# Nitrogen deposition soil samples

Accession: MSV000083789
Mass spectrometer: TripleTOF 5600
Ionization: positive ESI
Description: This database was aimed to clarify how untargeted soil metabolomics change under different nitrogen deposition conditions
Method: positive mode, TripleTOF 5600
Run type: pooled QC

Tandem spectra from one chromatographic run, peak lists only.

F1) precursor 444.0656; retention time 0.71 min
98.976 (30), 110.976 (5), 124.990 (5), 140.988 (8), 143.003 (7), 152.988 (3), 158.996 (39), 170.997 (17), 182.996 (24), 189.007 (2), 201.008 (21), 219.019 (4), 221.997 (4), 231.019 (4), 243.018 (38), 261.028 (54), 264.022 (2), 279.038 (2), 282.015 (21), 300.023 (2), 321.047 (7), 381.069 (14), 444.066 (100)

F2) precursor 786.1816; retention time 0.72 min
261.026 (7), 282.012 (5), 321.042 (3), 381.073 (9), 441.092 (10), 444.065 (100), 723.191 (10), 723.221 (4), 786.182 (33)

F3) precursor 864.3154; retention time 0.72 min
145.051 (12), 158.996 (9), 163.061 (28), 204.084 (18), 261.022 (4), 261.038 (4), 289.075 (38), 325.117 (100), 343.131 (37), 365.097 (19), 365.117 (5), 381.068 (5), 444.057 (73), 487.162 (5), 505.178 (22), 522.194 (11), 522.203 (25)

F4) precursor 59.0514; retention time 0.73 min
41.039 (5), 42.013 (8), 42.891 (4), 43.020 (100), 44.028 (4), 54.011 (4), 59.052 (12)

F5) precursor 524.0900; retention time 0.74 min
158.995 (9), 182.084 (8), 183.000 (7), 201.002 (4), 243.017 (15), 261.026 (13), 282.018 (7), 321.045 (5), 381.069 (14), 444.067 (100)

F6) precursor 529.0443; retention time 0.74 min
113.006 (3), 170.998 (4), 183.957 (8), 187.034 (3), 192.980 (4), 203.054 (10), 243.977 (18), 261.026 (6), 267.970 (18), 285.983 (18), 365.107 (100), 381.067 (5), 444.038 (5), 444.069 (8), 466.047 (51)

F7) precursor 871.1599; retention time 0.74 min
145.046 (25), 243.979 (18), 285.985 (5), 346.002 (27), 365.103 (100), 466.041 (71), 466.063 (35), 527.142 (11), 529.031 (22), 529.061 (37), 808.151 (55)

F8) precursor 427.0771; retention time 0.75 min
98.976 (21), 124.988 (8), 140.985 (15), 143.002 (15), 158.994 (39), 170.997 (19), 182.997 (52), 201.008 (5), 243.021 (100), 261.028 (90), 321.065 (16), 381.071 (46), 427.074 (46)

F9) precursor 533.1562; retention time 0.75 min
85.027 (8), 182.042 (6), 191.036 (3), 219.014 (10), 261.027 (25), 272.062 (4), 281.068 (23), 362.098 (100), 381.081 (22)

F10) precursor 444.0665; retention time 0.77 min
98.975 (30), 110.976 (6), 124.990 (5), 140.986 (5), 143.002 (6), 152.987 (3), 158.996 (42), 170.997 (19), 182.995 (34), 201.008 (21), 219.016 (4), 221.992 (3), 231.016 (4), 243.019 (60), 261.027 (65), 264.003 (4), 282.010 (28), 321.048 (15), 381.070 (29), 444.064 (100)

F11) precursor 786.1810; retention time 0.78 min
261.028 (6), 282.015 (4), 381.069 (12), 441.099 (6), 444.064 (100), 723.141 (3), 723.190 (10), 786.181 (26)

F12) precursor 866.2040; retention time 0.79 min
325.115 (6), 365.102 (7), 381.074 (3), 444.059 (58), 444.078 (41), 522.200 (8), 523.208 (8), 603.156 (13), 723.155 (9), 723.181 (9), 723.214 (7), 786.178 (100), 786.202 (24)

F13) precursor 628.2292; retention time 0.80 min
85.030 (18), 91.043 (5), 97.028 (4), 106.051 (7), 124.059 (4), 127.039 (20), 145.050 (37), 163.060 (97), 180.085 (15), 183.003 (3), 198.100 (8), 205.044 (3), 206.046 (6), 269.088 (5), 283.039 (7), 285.007 (21), 286.114 (67), 286.139 (4), 325.113 (56), 360.154 (100), 365.094 (6), 365.116 (5), 444.080 (5), 527.164 (4), 565.119 (12)

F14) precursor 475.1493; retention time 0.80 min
85.032 (34), 86.100 (21), 97.028 (5), 145.056 (56), 163.063 (53), 325.115 (100), 360.136 (88), 360.158 (96), 439.046 (29)

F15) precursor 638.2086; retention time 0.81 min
164.063 (3), 261.030 (12), 365.106 (15), 417.041 (16), 444.068 (100)

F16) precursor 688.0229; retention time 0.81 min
85.031 (8), 163.063 (22), 259.935 (3), 271.079 (13), 301.946 (3), 321.047 (14), 328.114 (10), 361.971 (22), 373.973 (11), 421.985 (4), 444.085 (36), 544.987 (40), 545.011 (100), 545.037 (9), 563.021 (9), 608.019 (14)

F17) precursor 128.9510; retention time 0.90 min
55.937 (100), 56.970 (49), 69.983 (5), 71.927 (21), 71.933 (37), 96.963 (5)

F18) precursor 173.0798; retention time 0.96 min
40.974 (17), 55.056 (15), 55.935 (12), 55.940 (32), 56.945 (25), 67.938 (16), 71.050 (5), 71.931 (66), 72.939 (28), 84.963 (18), 90.902 (62), 97.968 (13), 100.930 (33), 105.936 (40), 128.949 (100)

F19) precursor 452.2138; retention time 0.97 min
87.041 (8), 110.061 (6), 140.074 (5), 188.090 (24), 244.155 (13), 290.163 (100), 452.216 (69)

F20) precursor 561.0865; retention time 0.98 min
225.016 (3), 495.092 (100), 513.108 (15), 525.113 (34)

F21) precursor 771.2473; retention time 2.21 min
398.083 (1), 427.077 (5), 455.110 (9), 553.173 (1), 599.161 (5), 723.268 (2), 753.238 (25), 771.247 (100)

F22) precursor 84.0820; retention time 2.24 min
41.042 (30), 42.038 (100), 43.058 (18)

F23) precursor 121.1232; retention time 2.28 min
41.042 (63), 43.057 (100), 65.041 (5), 77.043 (14), 79.940 (10), 91.057 (3), 93.033 (5)

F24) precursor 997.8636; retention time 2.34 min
177.077 (26), 583.231 (14), 629.207 (4), 652.719 (15), 997.855 (100)

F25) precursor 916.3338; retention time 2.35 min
99.043 (4), 177.073 (16), 916.343 (100)

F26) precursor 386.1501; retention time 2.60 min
74.095 (4), 169.025 (6), 197.089 (13), 204.885 (20), 341.098 (100)

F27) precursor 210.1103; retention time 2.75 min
45.039 (14), 56.965 (4), 79.056 (18), 87.043 (38), 91.050 (15), 92.055 (10), 175.099 (14), 210.106 (100)

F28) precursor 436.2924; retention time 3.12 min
43.023 (2), 46.068 (2), 58.069 (2), 80.054 (2), 87.045 (39), 149.025 (5), 153.056 (1), 188.078 (1), 207.063 (2), 350.256 (11), 390.216 (3), 436.293 (100)

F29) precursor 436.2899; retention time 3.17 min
55.019 (1), 58.069 (2), 84.043 (1), 87.044 (35), 149.022 (5), 157.085 (1), 168.072 (3), 181.050 (2), 201.052 (1), 217.108 (2), 301.065 (2), 350.241 (3), 350.259 (9), 358.130 (3), 436.286 (100)

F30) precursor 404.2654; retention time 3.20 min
55.015 (2), 93.070 (3), 99.044 (58), 107.052 (2), 185.095 (4), 192.883 (4), 196.095 (2), 204.856 (3), 207.032 (10), 223.059 (3), 261.039 (10), 281.066 (4), 295.094 (5), 297.100 (3), 341.198 (3), 363.121 (3), 404.266 (100)
